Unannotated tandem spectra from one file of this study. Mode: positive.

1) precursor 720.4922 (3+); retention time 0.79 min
164.9309:550 169.9852:289 191.0395:317 196.8628:342 197.0423:321 244.8694:598 254.8253:568 256.8198:385 283.0678:999 302.8294:335 304.8246:327 318.8054:281 374.0348:497 391.8635:315

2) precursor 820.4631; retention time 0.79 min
80.9484:833 82.9455:289 96.9226:999 98.9197:338 112.8961:264 120.0040:204 164.9309:200 176.0402:172 244.8698:453 260.8430:216 283.0678:436 302.8294:280 318.8056:183 374.0349:184

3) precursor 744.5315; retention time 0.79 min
80.9483:999 82.9453:195 96.9225:332 112.8959:195 160.0352:233 162.0492:274 164.0293:187 164.9306:237 186.9119:237 196.8636:209 244.8689:677 254.8251:239 283.0718:267 302.8283:474

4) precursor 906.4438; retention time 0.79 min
80.9484:999 82.9455:369 96.9227:934 98.9197:367 112.8962:397 191.0396:268 244.8699:562 260.8430:252 283.0682:999 299.0419:283 302.8298:360 304.8250:272 328.8506:242 374.0354:267

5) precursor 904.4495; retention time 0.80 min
80.9484:999 82.9455:384 96.9226:908 98.9196:368 112.8961:398 244.8698:633 246.8690:208 260.8426:262 283.0680:976 299.0410:217 302.8298:415 304.8253:280 328.8502:216 374.0356:350

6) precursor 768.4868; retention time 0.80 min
80.9482:999 82.9452:257 96.9224:386 98.9194:203 112.8959:214 162.0493:214 164.9308:204 186.9117:257 220.9108:254 244.8694:734 254.8253:199 283.0673:347 302.8289:480 304.8245:219

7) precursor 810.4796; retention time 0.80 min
80.9484:999 82.9455:427 96.9226:723 98.9196:288 112.8961:332 164.9310:376 186.9122:211 226.0462:228 244.8698:598 246.8685:287 283.0679:909 302.8295:327 304.8250:362 374.0347:225

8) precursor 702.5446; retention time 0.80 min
80.9483:930 82.9453:336 96.9225:999 120.0039:265 164.9309:268 174.0142:255 176.0653:389 186.9123:394 244.8696:780 246.8684:243 260.8431:308 283.0679:257 302.8289:336 318.8058:236

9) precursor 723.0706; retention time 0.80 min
80.9484:923 82.9454:226 96.9226:295 112.8961:259 135.0035:196 164.9310:230 186.9122:214 197.0421:166 244.8698:420 256.8193:164 283.0680:282 302.8295:196 372.0236:540 374.0346:999

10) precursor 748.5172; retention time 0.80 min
80.9483:878 82.9453:318 96.9225:307 162.0497:182 164.0294:236 164.9308:502 186.9121:269 198.8629:165 244.8697:999 246.8684:281 256.8202:229 283.0679:728 302.8293:638 304.8249:403

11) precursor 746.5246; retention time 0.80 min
80.9483:999 82.9454:248 96.9225:218 112.8960:170 162.0494:198 164.0294:191 164.9308:281 186.9122:250 244.8697:878 246.8684:181 256.8200:213 283.0678:373 302.8293:571 304.8250:206

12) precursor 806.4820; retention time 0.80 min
80.9483:999 82.9454:343 96.9225:349 112.8959:153 164.9308:252 186.9122:172 198.8628:157 220.9108:145 244.8693:567 246.8679:152 256.8195:253 283.0672:524 302.8289:358 304.8240:225

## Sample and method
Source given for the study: Rattus norvegicus
Mass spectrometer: Thermo Q Exactive HF-X Orbitrap
Method: positive ion mode, reversed phase HSS T3
Sample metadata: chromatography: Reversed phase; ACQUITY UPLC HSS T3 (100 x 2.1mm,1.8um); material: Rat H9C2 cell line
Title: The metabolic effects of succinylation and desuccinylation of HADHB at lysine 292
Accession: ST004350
